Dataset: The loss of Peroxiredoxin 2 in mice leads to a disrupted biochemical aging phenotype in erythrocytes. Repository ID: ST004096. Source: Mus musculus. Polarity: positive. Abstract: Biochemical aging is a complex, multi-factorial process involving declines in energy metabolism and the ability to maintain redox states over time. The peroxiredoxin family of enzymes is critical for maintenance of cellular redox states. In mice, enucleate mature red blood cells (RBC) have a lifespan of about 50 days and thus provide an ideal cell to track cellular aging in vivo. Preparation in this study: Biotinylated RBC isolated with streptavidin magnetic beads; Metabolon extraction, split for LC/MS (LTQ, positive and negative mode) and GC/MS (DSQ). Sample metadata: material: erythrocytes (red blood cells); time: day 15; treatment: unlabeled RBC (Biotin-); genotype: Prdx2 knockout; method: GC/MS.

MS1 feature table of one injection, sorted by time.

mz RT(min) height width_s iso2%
231.1 5.32 9.1e4 1 -
52.1 5.32 8.6e4 1 -
104.1 5.32 8.5e4 1 -
86.3 5.32 6.5e4 2 -
51.1 5.33 1.1e5 1 -
120.1 5.33 8.2e4 2 -
71.0 5.33 6.3e4 3 -
131.0 5.35 9.5e4 3 -
96.1 5.37 9.6e4 2 -
188.3 5.37 1.9e5 2 -
59.1 5.37 8.5e4 3 -
208.9 5.37 7.2e4 2 -
188.0 5.38 2.9e5 2 -
144.2 5.38 1.5e5 1 -
202.3 5.38 1.1e5 2 -
146.3 5.38 1.0e5 3 -
206.2 5.38 9.2e4 2 -
56.1 5.38 8.2e4 1 -
78.3 5.39 6.4e4 2 -
195.2 5.39 6.3e4 2 -
245.1 5.42 2.6e5 1 -
173.2 5.42 9.9e4 1 -
119.2 5.42 7.2e4 1 -
251.2 5.42 7.1e4 2 -
146.1 5.42 3.0e5 1 -
171.1 5.42 2.3e5 1 -
208.1 5.42 2.3e5 1 -
261.3 5.42 2.1e5 1 -
220.0 5.42 2.1e5 1 -
100.1 5.42 2.0e5 1 -
168.0 5.42 1.9e5 1 -
131.0 5.42 1.9e5 1 -
191.1 5.42 1.9e5 1 -
130.1 5.42 1.8e5 1 -
249.1 5.42 1.7e5 1 -
224.2 5.42 1.4e5 1 -
276.2 5.42 1.3e5 1 -
206.2 5.42 1.3e5 1 -
204.1 5.42 1.2e5 1 -
250.2 5.42 1.1e5 1 -
116.1 5.42 1.1e5 1 -
252.1 5.42 1.0e5 1 -
170.1 5.42 1.0e5 2 -
132.1 5.42 9.4e4 2 -
145.0 5.42 9.2e4 2 -
190.2 5.42 8.7e4 1 -
246.3 5.42 8.2e4 1 -
120.0 5.42 8.1e4 1 -
174.1 5.42 7.2e4 1 -
152.1 5.42 7.1e4 1 -
129.1 5.42 6.4e4 1 -
59.2 5.43 2.2e5 1 -
205.2 5.43 1.8e5 1 -
133.1 5.43 1.7e5 3 -
209.1 5.43 1.7e5 1 -
189.1 5.43 1.3e5 1 -
193.1 5.43 1.2e5 1 -
155.1 5.43 1.1e5 1 -
159.0 5.43 1.0e5 1 -
144.2 5.43 8.0e4 1 -
177.1 5.43 7.8e4 2 -
150.1 5.43 7.0e4 2 -
85.8 5.43 6.1e4 1 -
96.1 5.43 8.0e4 3 -
57.1 5.45 8.0e4 4 -
82.1 5.45 6.4e4 2 -
98.2 5.45 2.0e5 2 -
67.7 5.45 7.3e4 2 -
125.5 5.45 2.7e5 3 -
112.2 5.45 1.5e5 3 -
186.2 5.45 9.1e4 1 -
54.1 5.45 6.9e4 2 -
97.2 5.45 6.4e4 2 -
86.1 5.46 1.6e5 2 -
55.2 5.46 1.5e5 3 -
83.4 5.46 9.0e4 2 -
133.1 5.46 8.6e4 4 -
58.1 5.48 1.8e5 3 -
206.7 5.48 1.7e5 1 -
211.2 5.48 1.6e5 1 -
281.1 5.49 1.9e5 2 -
144.1 5.52 7.3e4 2 -
102.1 5.53 1.1e5 1 -
176.1 5.53 6.2e4 1 -
282.1 5.53 6.6e4 1 -
392.2 5.55 1.2e5 1 -
208.1 5.56 2.1e5 3 -
188.3 5.56 2.1e5 2 -
133.1 5.56 1.6e5 2 -
168.1 5.56 1.2e5 1 -
209.1 5.56 1.2e5 2 -
224.2 5.56 2.9e5 1 -
146.3 5.56 2.6e5 2 -
191.0 5.56 2.4e5 1 -
189.1 5.56 1.9e5 1 -
188.2 5.56 1.8e5 2 -
206.1 5.56 1.3e5 2 -
219.1 5.56 1.3e5 1 -
252.2 5.56 1.2e5 1 -
193.1 5.56 1.1e5 2 -
